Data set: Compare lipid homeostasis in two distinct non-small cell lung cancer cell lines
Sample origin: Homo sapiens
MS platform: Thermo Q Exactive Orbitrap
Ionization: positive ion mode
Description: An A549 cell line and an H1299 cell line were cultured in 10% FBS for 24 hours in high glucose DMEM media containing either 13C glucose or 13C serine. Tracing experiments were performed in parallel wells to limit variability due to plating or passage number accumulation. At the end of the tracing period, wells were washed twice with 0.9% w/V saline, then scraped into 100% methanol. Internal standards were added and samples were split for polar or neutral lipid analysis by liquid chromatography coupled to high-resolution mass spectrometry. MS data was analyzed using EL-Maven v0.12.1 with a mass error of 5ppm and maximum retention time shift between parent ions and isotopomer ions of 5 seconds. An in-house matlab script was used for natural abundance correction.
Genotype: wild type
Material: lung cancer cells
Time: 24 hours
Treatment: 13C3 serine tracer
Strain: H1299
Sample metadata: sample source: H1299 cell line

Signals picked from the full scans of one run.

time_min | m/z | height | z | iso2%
14.64 | 623.6182 | 1.9e5 | - | -
14.65 | 563.5034 | 1.5e6 | 1 | 9
14.65 | 768.6623 | 1.3e6 | 1 | -
14.65 | 986.7507 | 4.0e5 | 1 | 76
14.65 | 602.5223 | 3.9e5 | - | -
14.65 | 641.5115 | 3.8e5 | 1 | -
14.65 | 603.4963 | 3.7e5 | - | -
14.65 | 689.6446 | 2.6e5 | - | -
14.65 | 1162.3419 | 2.1e5 | - | -
14.65 | 535.5449 | 2.0e5 | - | -
14.65 | 688.5738 | 1.9e5 | - | -
14.66 | 806.6473 | 1.2e6 | 1 | 42
14.66 | 879.6691 | 6.5e5 | - | -
14.66 | 606.6089 | 3.1e5 | - | -
14.66 | 622.6131 | 3.0e5 | - | -
14.66 | 624.6198 | 2.0e5 | - | -
14.67 | 767.6590 | 1.2e6 | - | -
14.67 | 794.6048 | 1.2e6 | - | -
14.67 | 899.6447 | 4.2e5 | 1 | -
14.67 | 605.6057 | 2.1e5 | - | -
14.68 | 732.5915 | 1.0e6 | 1 | 28
14.68 | 601.5191 | 7.7e5 | - | -
14.68 | 1162.8217 | 4.3e5 | 1 | 74
14.68 | 1368.3850 | 3.0e5 | - | -
14.68 | 838.7865 | 1.8e5 | - | -
14.69 | 1369.3849 | 4.2e5 | 1 | 86
14.69 | 896.6356 | 4.0e5 | 1 | -
14.69 | 900.6688 | 3.1e5 | - | -
14.69 | 826.5726 | 2.4e5 | - | -
14.70 | 846.6371 | 1.4e6 | 1 | -
14.70 | 880.6715 | 2.7e5 | - | -
14.70 | 634.6132 | 2.5e5 | - | -
14.70 | 820.5826 | 2.3e5 | - | -
14.70 | 1372.3819 | 2.0e5 | - | -
14.71 | 929.8277 | 4.9e5 | - | -
14.71 | 656.6190 | 2.1e5 | - | -
14.71 | 914.8670 | 2.0e5 | - | -
14.71 | 1644.3469 | 1.9e5 | 1 | -
14.72 | 799.6049 | 8.0e5 | 1 | 28
14.72 | 967.6986 | 1.8e5 | - | -
14.72 | 630.6184 | 1.3e6 | 1 | 93
14.72 | 648.6290 | 1.1e6 | 1 | 91
14.72 | 882.7611 | 9.6e5 | - | -
14.72 | 686.5718 | 9.0e5 | 1 | -
14.72 | 783.6097 | 6.3e5 | - | -
14.72 | 903.6794 | 4.7e5 | - | -
14.72 | 931.8343 | 3.1e5 | 1 | -
14.72 | 643.5874 | 2.1e5 | - | -
14.73 | 915.8702 | 1.9e5 | - | -
14.73 | 669.5453 | 1.8e5 | - | -
14.74 | 917.6827 | 8.0e5 | 1 | -
14.74 | 830.6069 | 3.3e5 | - | -
14.74 | 897.7309 | 2.9e5 | - | -
14.74 | 619.5295 | 2.6e5 | 1 | -
14.74 | 990.7459 | 1.8e5 | - | -
14.75 | 509.4929 | 7.3e5 | 1 | -
14.75 | 527.5035 | 5.8e5 | 1 | -
14.75 | 885.7714 | 5.7e5 | - | -
14.75 | 748.5864 | 2.4e5 | 1 | -
14.75 | 966.6955 | 2.3e5 | - | -
14.76 | 883.7647 | 4.2e5 | - | -
14.76 | 594.5826 | 3.2e5 | 1 | -
14.77 | 624.5562 | 1.4e6 | 1 | 8
14.77 | 566.5515 | 3.0e5 | 1 | -
14.77 | 552.5718 | 2.1e5 | - | -
14.77 | 577.5751 | 2.0e5 | - | -
14.77 | 783.6001 | 1.7e5 | - | -
14.78 | 828.5879 | 1.7e6 | 1 | 17
14.78 | 881.7578 | 1.4e6 | - | -
14.78 | 916.6794 | 1.2e6 | - | -
14.78 | 809.6510 | 9.8e5 | - | -
14.78 | 589.5190 | 8.8e5 | 1 | -
14.78 | 600.5199 | 8.3e5 | - | -
14.78 | 569.2998 | 4.4e5 | - | -
14.79 | 812.6544 | 3.8e5 | - | -
14.79 | 576.5712 | 3.4e5 | - | -
14.79 | 629.5117 | 2.6e5 | - | -
14.79 | 762.6014 | 2.4e5 | - | -
14.81 | 591.6199 | 3.4e5 | - | -
14.81 | 846.5984 | 3.1e5 | - | -
14.81 | 844.6199 | 1.8e5 | - | -
14.82 | 762.6371 | 4.6e5 | 1 | 38
14.82 | 685.6948 | 2.9e5 | - | -
14.82 | 950.8174 | 2.8e5 | 1 | -
14.82 | 758.6070 | 2.3e5 | - | -
14.83 | 821.7350 | 7.6e5 | - | -
14.83 | 901.6691 | 2.7e5 | - | -
14.83 | 580.5854 | 2.3e5 | - | -
14.83 | 949.9846 | 2.2e5 | - | -
14.84 | 569.5141 | 1.2e6 | 1 | -
14.84 | 620.5976 | 8.6e5 | 1 | 20
14.84 | 1501.4109 | 3.4e5 | - | -
14.84 | 629.5876 | 2.6e5 | - | -
14.84 | 648.6169 | 2.5e5 | - | -
14.84 | 898.7346 | 1.8e5 | - | -
14.85 | 553.5100 | 1.5e6 | 1 | -
14.85 | 832.6223 | 2.7e5 | 1 | -
14.86 | 602.5872 | 9.5e5 | 1 | 20
14.86 | 853.6474 | 1.7e5 | - | -
14.86 | 607.4698 | 2.4e5 | - | -
14.87 | 809.6262 | 6.0e5 | 1 | -
14.88 | 812.6176 | 4.8e5 | - | -
14.88 | 509.4929 | 4.5e5 | - | -
14.88 | 870.6361 | 2.9e5 | 1 | -
14.88 | 846.6211 | 1.9e5 | - | -
14.89 | 888.6457 | 8.2e5 | 1 | -
14.89 | 535.5084 | 6.7e5 | 1 | -
14.89 | 904.6814 | 3.4e5 | 1 | -
14.90 | 744.5905 | 6.7e5 | 1 | -
14.90 | 850.6329 | 5.6e5 | - | -
14.90 | 854.6637 | 5.4e5 | 1 | -
14.90 | 796.5837 | 4.7e5 | 1 | -
14.90 | 836.6973 | 2.8e5 | 1 | -
14.90 | 1498.4113 | 2.3e5 | 1 | -
14.90 | 1503.4096 | 1.9e5 | - | -
14.91 | 725.3969 | 8.7e5 | 1 | -
14.91 | 843.6844 | 2.6e5 | - | -
14.91 | 788.6891 | 2.0e5 | - | -
14.92 | 553.5192 | 5.0e5 | 1 | -
14.92 | 786.6835 | 2.7e5 | - | -
14.93 | 796.6664 | 5.1e5 | 1 | -
14.93 | 1054.6916 | 1.9e5 | - | -
14.93 | 947.9775 | 1.7e5 | - | -
14.93 | 637.6241 | 1.8e5 | - | -
14.94 | 632.6339 | 1.2e6 | 1 | 37
14.94 | 650.6446 | 8.7e5 | 1 | 45
14.94 | 830.7070 | 7.5e5 | 1 | 49
14.94 | 939.9507 | 4.1e5 | - | -
14.95 | 839.6334 | 8.9e5 | - | -
14.95 | 580.5854 | 4.9e5 | - | -
14.95 | 936.9410 | 4.7e5 | - | -
14.95 | 1502.4100 | 2.4e5 | - | -
14.96 | 942.6955 | 4.4e5 | - | -
14.97 | 548.5037 | 5.0e5 | 1 | -
14.97 | 1150.8203 | 2.3e5 | 1 | -
14.97 | 826.7671 | 2.2e5 | - | -
14.98 | 838.6299 | 1.7e6 | - | -
14.98 | 579.5820 | 1.2e6 | - | -
14.98 | 642.5455 | 7.9e5 | - | -
14.98 | 678.6394 | 4.6e5 | 1 | -
14.98 | 938.9476 | 4.1e5 | - | -
14.98 | 915.6644 | 3.4e5 | - | -
14.98 | 941.9575 | 3.4e5 | - | -
14.98 | 823.6031 | 2.7e5 | 1 | -
14.98 | 712.5877 | 2.2e5 | - | -
14.99 | 812.6979 | 5.5e5 | - | -
14.99 | 934.9331 | 4.6e5 | - | -
14.99 | 549.4878 | 4.0e5 | - | -
14.99 | 625.5188 | 2.9e5 | 1 | -
14.99 | 1022.7490 | 2.8e5 | 1 | 55
14.99 | 900.7999 | 2.7e5 | 1 | -
14.99 | 934.8446 | 1.8e5 | - | -
14.99 | 1000.7674 | 8.6e5 | 1 | 86
14.99 | 633.4855 | 7.6e5 | 1 | -
14.99 | 783.6816 | 1.9e5 | - | -
15.00 | 820.6638 | 6.9e5 | 1 | -
15.00 | 914.6611 | 4.6e5 | - | -
15.00 | 762.6395 | 4.5e5 | 1 | -
15.00 | 643.5489 | 4.3e5 | - | -
15.00 | 1212.0362 | 3.0e5 | 1 | -
15.00 | 872.6535 | 2.4e5 | - | -
15.00 | 787.6410 | 2.2e5 | - | -
15.00 | 943.6987 | 2.1e5 | - | -
15.01 | 780.6713 | 7.8e5 | 1 | 61
15.01 | 609.5243 | 3.2e5 | 1 | -
15.01 | 669.5984 | 2.5e5 | - | -
15.01 | 523.4721 | 2.1e5 | - | -
15.03 | 662.5720 | 1.2e6 | 1 | 11
15.03 | 786.6372 | 3.5e5 | - | -
15.03 | 648.6301 | 3.4e5 | - | -
15.03 | 822.5999 | 3.2e5 | - | -
15.03 | 675.4699 | 2.6e5 | - | -
15.03 | 634.6135 | 2.2e5 | - | -
15.03 | 596.5976 | 2.1e5 | - | -
15.03 | 550.2175 | 1.9e5 | - | -
15.04 | 935.9374 | 6.0e5 | - | -
15.04 | 933.9266 | 4.8e5 | - | -
15.04 | 794.6423 | 4.0e5 | 1 | -
15.04 | 645.5455 | 2.8e5 | - | -
15.04 | 848.6175 | 1.8e5 | - | -
15.04 | 699.5146 | 1.8e5 | - | -
15.05 | 839.7003 | 6.1e5 | 1 | 42
15.05 | 668.5952 | 5.8e5 | - | -
15.05 | 561.5242 | 2.9e5 | - | -
15.05 | 942.9606 | 1.9e5 | 1 | -
15.06 | 782.6064 | 1.4e6 | - | -
15.06 | 896.7707 | 1.0e6 | 1 | -
15.06 | 926.8176 | 8.8e5 | - | -
15.06 | 824.6975 | 6.8e5 | 1 | 73
15.06 | 937.9441 | 6.0e5 | - | -
15.06 | 939.8618 | 4.7e5 | 1 | -
15.06 | 570.5460 | 3.0e5 | - | -
15.06 | 928.8242 | 2.9e5 | - | -
15.06 | 1443.4048 | 2.8e5 | 1 | 78
15.06 | 806.6874 | 2.7e5 | 1 | 83
15.06 | 848.6849 | 2.2e5 | - | -
15.06 | 946.8853 | 1.9e5 | - | -
15.06 | 852.7656 | 1.9e5 | - | -
15.06 | 667.5272 | 1.8e5 | - | -
15.06 | 766.6924 | 3.7e5 | 1 | -
15.06 | 942.8713 | 2.8e5 | - | -
15.06 | 940.9541 | 2.7e5 | - | -
15.06 | 649.6335 | 1.8e5 | - | -
15.08 | 783.6096 | 7.5e5 | 1 | -
15.08 | 601.5190 | 3.9e5 | 1 | -
15.08 | 670.6347 | 3.2e5 | 1 | -
15.08 | 944.8793 | 2.6e5 | - | -
15.08 | 953.9088 | 1.7e5 | - | -
15.09 | 620.5975 | 1.5e6 | 1 | -
15.09 | 686.5718 | 1.0e6 | 1 | -
15.09 | 600.5563 | 6.5e5 | 1 | -
15.09 | 945.8823 | 2.5e5 | - | -
15.09 | 691.5276 | 1.9e5 | - | -
15.09 | 950.8982 | 1.7e5 | - | -
15.10 | 789.6850 | 6.0e5 | 1 | 39
15.10 | 618.5452 | 5.9e5 | 1 | -
15.10 | 640.6242 | 1.9e5 | - | -
15.11 | 922.6048 | 2.1e5 | - | -
15.11 | 605.5125 | 2.0e5 | - | -
15.12 | 927.8211 | 6.3e5 | - | -
15.12 | 788.6532 | 6.3e5 | 1 | -
15.12 | 676.5325 | 4.4e5 | 1 | -
15.12 | 935.8481 | 2.5e5 | 1 | -
15.13 | 654.5973 | 1.3e6 | - | -
15.13 | 649.5168 | 5.1e5 | 1 | -
15.13 | 941.8682 | 3.8e5 | - | -
15.13 | 846.5988 | 3.1e5 | 1 | 57
15.13 | 951.9018 | 2.4e5 | - | -
15.13 | 668.5608 | 2.3e5 | - | -
15.13 | 949.8950 | 2.2e5 | - | -
15.13 | 933.8415 | 2.0e5 | - | -
15.13 | 654.5538 | 1.9e5 | - | -
15.13 | 621.5457 | 1.7e6 | 1 | -
15.13 | 943.8746 | 3.3e5 | - | -
15.13 | 637.5712 | 2.8e5 | - | -
15.13 | 880.6793 | 2.7e5 | 1 | -
15.13 | 828.6933 | 2.6e5 | 1 | -
15.13 | 659.5521 | 2.4e5 | - | -
15.13 | 619.5600 | 2.2e5 | - | -
15.13 | 956.8650 | 2.2e5 | - | -
15.13 | 948.9810 | 1.8e5 | - | -
15.13 | 1236.3615 | 1.8e5 | - | -
15.13 | 701.4860 | 1.8e5 | - | -
15.13 | 666.6396 | 1.7e5 | - | -
15.14 | 659.5015 | 3.9e5 | 1 | -
15.14 | 535.5450 | 3.7e5 | 1 | -
15.15 | 590.5871 | 1.9e5 | - | -
15.16 | 816.7051 | 1.0e6 | - | -
15.16 | 827.6726 | 5.2e5 | 1 | -
15.16 | 641.5817 | 5.0e5 | - | -
15.16 | 664.6243 | 2.5e5 | - | -
15.16 | 650.5717 | 2.2e5 | - | -
15.17 | 817.7077 | 1.4e6 | 1 | 12
15.17 | 916.6802 | 1.0e6 | 1 | -
15.17 | 523.5087 | 2.7e5 | - | -
15.18 | 872.6159 | 4.2e5 | 1 | 82
15.18 | 978.7735 | 3.8e5 | - | -
15.18 | 820.6224 | 1.9e5 | - | -
15.19 | 823.6676 | 3.4e5 | 1 | -
15.19 | 732.5907 | 2.2e5 | - | -
15.19 | 699.6505 | 1.7e5 | - | -
15.20 | 909.7894 | 5.3e5 | - | -
15.20 | 852.5862 | 2.8e5 | 1 | -
15.20 | 616.6029 | 7.9e5 | 1 | 28
15.20 | 872.7500 | 5.4e5 | - | -
15.20 | 828.6392 | 2.4e5 | - | -
15.20 | 772.6670 | 2.1e5 | 1 | -
15.21 | 830.6040 | 1.3e6 | 1 | 18
15.21 | 634.6137 | 8.5e5 | 1 | 33
15.21 | 667.5274 | 4.2e5 | 1 | -
15.21 | 645.5459 | 4.0e5 | 1 | -
15.21 | 712.5879 | 2.2e5 | 1 | -
15.21 | 827.6375 | 2.2e5 | - | -
15.21 | 830.7102 | 2.1e5 | - | -
15.24 | 870.7402 | 1.1e6 | 1 | -
15.24 | 826.6691 | 1.0e6 | - | -
15.24 | 693.5431 | 6.5e5 | 1 | -
15.24 | 671.5614 | 5.8e5 | 1 | -
15.24 | 829.7071 | 4.4e5 | - | -
15.24 | 828.7047 | 4.3e5 | - | -
15.24 | 670.5773 | 3.9e5 | 1 | -
15.24 | 873.7551 | 2.6e5 | - | -
15.24 | 948.8030 | 2.4e5 | 1 | -
15.24 | 891.6641 | 2.2e5 | - | -
15.25 | 918.6955 | 1.5e6 | 1 | -
15.25 | 600.5566 | 6.4e5 | 1 | -
15.25 | 870.6864 | 5.6e5 | - | -
15.25 | 651.5330 | 4.6e5 | - | -
15.26 | 565.5194 | 9.9e5 | 1 | -
15.26 | 798.6825 | 5.2e5 | 1 | -
15.26 | 653.5510 | 3.0e5 | - | -
15.26 | 611.5398 | 2.4e5 | - | -
15.27 | 780.5887 | 5.6e5 | 1 | -
15.27 | 890.6623 | 4.0e5 | - | -
15.27 | 808.7767 | 1.8e5 | 1 | -
15.28 | 914.6619 | 4.1e5 | 1 | -
15.29 | 988.7672 | 4.8e5 | 1 | 66
15.29 | 864.6913 | 3.0e5 | 1 | -
15.30 | 810.6827 | 9.1e5 | 1 | -
15.30 | 1010.7490 | 2.3e5 | 1 | 47
15.31 | 601.4863 | 7.6e5 | - | -
15.31 | 811.6429 | 2.9e5 | - | -
15.32 | 1164.8358 | 3.3e5 | 1 | 48
15.34 | 692.6553 | 8.6e5 | 1 | -
15.35 | 830.6637 | 8.1e5 | - | -
15.35 | 796.6228 | 2.0e5 | - | -
15.36 | 761.6257 | 2.6e5 | 1 | -
15.37 | 892.6397 | 2.9e5 | 1 | 58
15.37 | 1648.3780 | 2.8e5 | 1 | 59
15.37 | 838.6691 | 2.3e5 | 1 | -
15.37 | 851.6559 | 2.0e5 | - | -
15.38 | 632.6333 | 1.8e6 | - | -
15.38 | 714.6032 | 1.7e6 | 1 | 11
15.38 | 650.6448 | 1.5e6 | 1 | 70
15.38 | 633.6370 | 1.2e6 | - | -
15.38 | 634.6404 | 1.1e6 | 1 | -
15.38 | 697.5762 | 2.3e5 | - | -
15.38 | 655.5663 | 2.2e5 | - | -
15.38 | 852.6600 | 1.8e5 | - | -
15.39 | 591.5350 | 1.4e6 | - | -
15.39 | 620.5978 | 1.4e6 | 1 | 10
15.39 | 831.6672 | 4.2e5 | 1 | -
15.39 | 760.6224 | 4.1e5 | - | -
15.39 | 876.6843 | 3.8e5 | 1 | -
15.39 | 653.5362 | 2.2e5 | - | -
15.40 | 719.5589 | 2.2e5 | 1 | -
15.40 | 832.6223 | 3.2e5 | 1 | -
15.40 | 766.6564 | 2.1e5 | - | -
15.41 | 630.5973 | 1.2e6 | - | -
15.41 | 784.6221 | 7.0e5 | 1 | -
15.41 | 592.5384 | 6.2e5 | - | -
15.41 | 864.8021 | 5.5e5 | - | -
15.41 | 652.5330 | 4.7e5 | - | -
15.41 | 754.6924 | 2.9e5 | - | -
15.41 | 820.6578 | 2.2e5 | - | -
15.41 | 968.7120 | 2.1e5 | 1 | -
15.42 | 646.5796 | 1.5e6 | 1 | 12
15.42 | 595.5599 | 1.0e6 | - | -
15.42 | 680.6126 | 6.1e5 | - | -
15.42 | 798.6357 | 3.0e5 | 1 | -
15.42 | 635.5518 | 2.5e5 | - | -
15.42 | 694.5170 | 2.1e5 | 1 | -
15.42 | 875.8392 | 2.0e5 | - | -
15.42 | 702.5485 | 1.9e5 | - | -
15.42 | 868.8152 | 1.8e5 | 1 | -
15.43 | 838.7136 | 1.5e6 | 1 | 103
15.43 | 800.6535 | 1.5e6 | 1 | -
15.43 | 820.7025 | 4.9e5 | 1 | 97
15.43 | 862.7021 | 4.7e5 | 1 | -
15.43 | 578.5872 | 3.9e5 | 1 | -
15.43 | 662.6446 | 2.8e5 | 1 | -
15.45 | 853.6882 | 1.1e6 | 1 | -
15.45 | 561.5606 | 3.9e5 | - | -
15.46 | 944.7109 | 6.3e5 | 1 | 23
15.46 | 684.6501 | 5.5e5 | 1 | -
15.46 | 860.6953 | 4.8e5 | 1 | -
15.46 | 640.6242 | 2.2e5 | 1 | -
15.47 | 858.6381 | 2.8e5 | 1 | -
15.47 | 575.5019 | 2.8e5 | 1 | -
15.47 | 808.6581 | 1.8e5 | 1 | -
15.48 | 654.6401 | 3.2e5 | 1 | -
15.49 | 856.6794 | 1.2e6 | 1 | 18
15.49 | 634.6132 | 7.9e5 | 1 | -
15.49 | 646.6132 | 5.8e5 | 1 | -
15.49 | 817.6539 | 4.1e5 | - | -
15.49 | 838.6334 | 1.9e5 | 1 | -
15.50 | 865.8053 | 3.7e5 | 1 | 98
15.50 | 652.6240 | 3.4e5 | 1 | -
15.50 | 813.7785 | 2.0e5 | 1 | -
15.50 | 807.7585 | 1.7e5 | 1 | -
15.51 | 808.6225 | 8.5e5 | 1 | -
15.51 | 830.6039 | 1.7e5 | - | -
15.52 | 815.7848 | 2.5e5 | 1 | 76
15.52 | 1517.4220 | 2.2e5 | 1 | 71
15.52 | 803.7450 | 1.8e5 | - | -
15.53 | 824.6514 | 5.4e5 | 1 | -
15.53 | 932.9211 | 4.1e5 | - | -
15.53 | 805.7516 | 2.3e5 | 1 | -
15.54 | 652.5878 | 8.5e5 | 1 | 11
15.54 | 624.6201 | 8.1e5 | 1 | -
15.54 | 644.5956 | 3.3e5 | 1 | -
15.54 | 877.8446 | 1.8e5 | - | -
15.54 | 746.6083 | 1.3e6 | 1 | 18
15.54 | 606.6095 | 9.5e5 | 1 | -
15.54 | 838.7864 | 3.3e5 | - | -
15.54 | 896.7021 | 3.0e5 | - | -
15.54 | 657.5425 | 1.9e5 | - | -
15.55 | 672.5928 | 1.9e5 | - | -
15.56 | 811.7570 | 2.1e5 | - | -
15.57 | 617.5506 | 4.7e5 | 1 | -
15.57 | 895.6417 | 3.3e5 | 1 | 60
15.58 | 834.6376 | 9.6e5 | 1 | 20
15.58 | 856.6195 | 2.0e5 | - | -
15.58 | 688.5881 | 1.8e5 | - | -
15.58 | 620.6553 | 1.8e5 | - | -
15.59 | 693.6284 | 3.7e5 | 1 | -
15.59 | 1332.3209 | 2.8e5 | 1 | -
15.59 | 713.7258 | 2.4e5 | - | -
15.59 | 839.7899 | 2.2e5 | - | -
15.60 | 676.6480 | 4.5e5 | - | -
